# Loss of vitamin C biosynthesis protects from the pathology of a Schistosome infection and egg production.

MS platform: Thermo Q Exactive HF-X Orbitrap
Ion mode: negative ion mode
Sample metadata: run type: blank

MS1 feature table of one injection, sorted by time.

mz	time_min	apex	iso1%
136.877	5.87	2.1e5	-
188.093	5.87	1.7e5	-
280.052	5.87	1.6e5	-
211.109	5.87	1.5e5	-
127.051	5.87	1.4e5	-
146.025	5.87	1.3e5	-
257.925	5.87	1.2e5	-
311.024	5.89	1.4e6	11
244.096	5.89	5.7e5	-
438.134	5.89	5.1e5	-
228.099	5.89	4.3e5	-
188.068	5.89	4.0e5	-
153.031	5.89	3.2e5	-
359.076	5.89	3.1e5	-
184.020	5.89	2.9e5	-
152.048	5.89	2.4e5	-
437.053	5.89	2.3e5	-
150.042	5.89	1.9e5	-
253.942	5.89	1.8e5	-
215.140	5.89	1.8e5	-
332.916	5.89	1.8e5	-
200.951	5.89	1.7e5	-
112.052	5.89	1.6e5	-
120.897	5.89	1.6e5	-
179.014	5.89	1.5e5	-
185.093	5.89	1.3e5	-
194.906	5.89	1.3e5	-
215.104	5.89	1.2e5	-
243.062	5.91	1.5e6	16
166.054	5.91	1.1e6	-
196.065	5.91	1.0e6	-
135.945	5.91	8.8e5	-
277.071	5.91	8.1e5	-
87.045	5.91	6.9e5	-
241.094	5.91	6.9e5	-
192.088	5.91	5.3e5	-
126.017	5.91	5.1e5	-
330.919	5.91	4.5e5	-
125.900	5.91	4.4e5	-
202.083	5.91	3.3e5	-
342.167	5.91	2.3e5	-
279.068	5.91	2.3e5	-
127.015	5.91	2.1e5	-
274.070	5.91	2.1e5	-
346.891	5.91	2.0e5	-
225.099	5.91	1.8e5	-
234.981	5.91	1.6e5	-
154.937	5.91	1.5e5	-
199.954	5.91	1.3e5	-
343.126	5.91	1.3e5	-
339.200	5.91	1.3e5	-
259.921	5.91	9.4e4	-
174.012	5.93	6.4e5	-
239.004	5.93	5.6e5	-
197.958	5.93	4.1e5	-
211.986	5.93	3.5e5	-
156.043	5.93	3.4e5	-
171.041	5.93	3.1e5	-
251.945	5.93	2.9e5	-
325.184	5.93	2.9e5	-
224.166	5.93	2.7e5	-
128.038	5.93	2.6e5	-
173.968	5.93	2.6e5	-
94.998	5.93	2.5e5	-
158.871	5.93	2.5e5	-
259.094	5.93	2.3e5	-
130.889	5.93	1.9e5	-
174.934	5.93	1.8e5	-
122.976	5.93	1.6e5	-
178.859	5.93	1.5e5	-
142.973	5.93	1.2e5	-
252.942	5.95	8.9e5	-
254.939	5.95	4.8e5	-
152.939	5.95	4.1e5	-
176.961	5.95	3.8e5	-
152.872	5.95	3.7e5	-
127.076	5.95	3.5e5	-
154.869	5.95	3.0e5	-
136.863	5.95	2.6e5	-
180.860	5.95	2.2e5	-
202.120	5.95	1.9e5	-
299.043	5.95	1.8e5	-
173.046	5.95	1.4e5	-
198.954	5.97	1.4e6	-
174.964	5.97	1.0e6	-
131.046	5.97	4.4e5	-
72.943	5.97	2.8e5	-
118.051	5.97	2.8e5	-
311.169	5.97	2.5e5	-
119.037	5.97	2.5e5	-
328.925	5.97	1.7e5	-
128.892	5.97	1.4e5	-
331.919	5.97	1.2e5	-
236.928	5.97	1.2e5	-
120.035	5.97	1.1e5	-
302.928	5.97	1.1e5	-
246.062	5.97	8.3e4	-
187.098	5.99	1.2e6	12
235.094	5.99	7.6e5	-
152.029	5.99	5.5e5	-
258.921	5.99	4.2e5	-
137.940	5.99	3.0e5	-
252.109	5.99	2.8e5	-
70.946	5.99	2.5e5	-
127.897	5.99	2.0e5	-
310.111	5.99	1.8e5	-
158.082	5.99	1.8e5	-
86.025	5.99	1.4e5	-
218.103	5.99	1.4e5	-
186.114	5.99	1.3e5	-
230.004	5.99	1.2e5	-
174.077	5.99	1.1e5	-
139.015	5.99	9.2e4	-
210.932	6.00	8.2e5	-
248.054	6.00	7.6e5	-
164.039	6.00	6.9e5	-
312.908	6.00	4.3e5	30
146.082	6.00	3.5e5	-
137.024	6.00	1.9e5	-
159.066	6.00	1.9e5	-
238.007	6.00	1.9e5	-
336.899	6.00	1.5e5	-
311.912	6.00	1.3e5	-
300.749	6.00	1.2e5	-
108.020	6.00	1.1e5	-
173.093	6.00	1.1e5	-
379.172	6.00	1.1e5	-
161.057	6.02	1.3e6	7
309.171	6.02	3.8e5	-
131.035	6.02	3.3e5	-
136.033	6.02	3.1e5	-
234.931	6.02	2.7e5	-
447.090	6.02	2.2e5	-
164.035	6.02	1.6e5	-
185.082	6.02	1.5e5	-
276.932	6.02	1.3e5	-
419.177	6.02	9.3e4	-
351.102	6.04	1.4e6	21
387.079	6.04	6.8e5	-
112.999	6.04	4.8e5	-
165.040	6.04	3.4e5	-
117.034	6.04	2.2e5	-
286.912	6.04	1.6e5	-
96.952	6.04	1.4e5	-
113.061	6.04	1.2e5	-
158.040	6.04	9.7e4	-
242.176	6.04	9.0e4	-
112.897	6.04	8.5e4	-
76.779	6.04	8.3e4	-
273.125	6.06	8.0e5	18
96.922	6.06	6.5e5	-
147.030	6.06	6.0e5	-
176.056	6.06	4.0e5	-
137.072	6.06	3.2e5	-
96.988	6.06	3.1e5	-
293.176	6.06	1.9e5	-
162.041	6.06	1.7e5	-
126.031	6.06	1.4e5	-
226.816	6.06	1.4e5	-
168.858	6.06	1.2e5	-
191.056	6.06	1.2e5	-
187.109	6.06	1.0e5	-
253.999	6.06	8.1e4	-
217.048	6.06	7.7e4	-
296.049	6.06	7.4e4	-
110.899	6.08	1.4e6	-
88.004	6.08	5.6e5	-
150.033	6.08	3.4e5	-
92.930	6.08	3.1e5	-
389.076	6.08	2.9e5	-
282.208	6.08	2.3e5	-
290.088	6.08	2.2e5	-
209.934	6.08	1.9e5	-
156.067	6.08	1.5e5	-
98.969	6.08	1.4e5	-
130.039	6.08	1.3e5	-
211.084	6.08	1.3e5	-
223.029	6.08	1.1e5	-
123.904	6.08	7.5e4	-
187.038	6.10	8.4e5	-
255.035	6.10	3.2e5	-
189.035	6.10	2.8e5	-
112.896	6.10	2.6e5	-
216.043	6.10	2.6e5	-
150.887	6.10	2.1e5	-
307.102	6.10	1.8e5	-
308.111	6.10	1.5e5	-
417.180	6.10	1.2e5	-
112.015	6.10	1.2e5	-
235.073	6.10	7.4e4	-
117.019	6.12	1.2e6	-
162.839	6.12	3.0e5	-
160.842	6.12	2.1e5	-
284.775	6.12	1.5e5	-
159.041	6.12	1.4e5	-
308.187	6.12	1.3e5	-
282.778	6.12	1.3e5	-
388.082	6.12	1.2e5	-
268.801	6.12	1.2e5	-
215.129	6.12	1.1e5	-
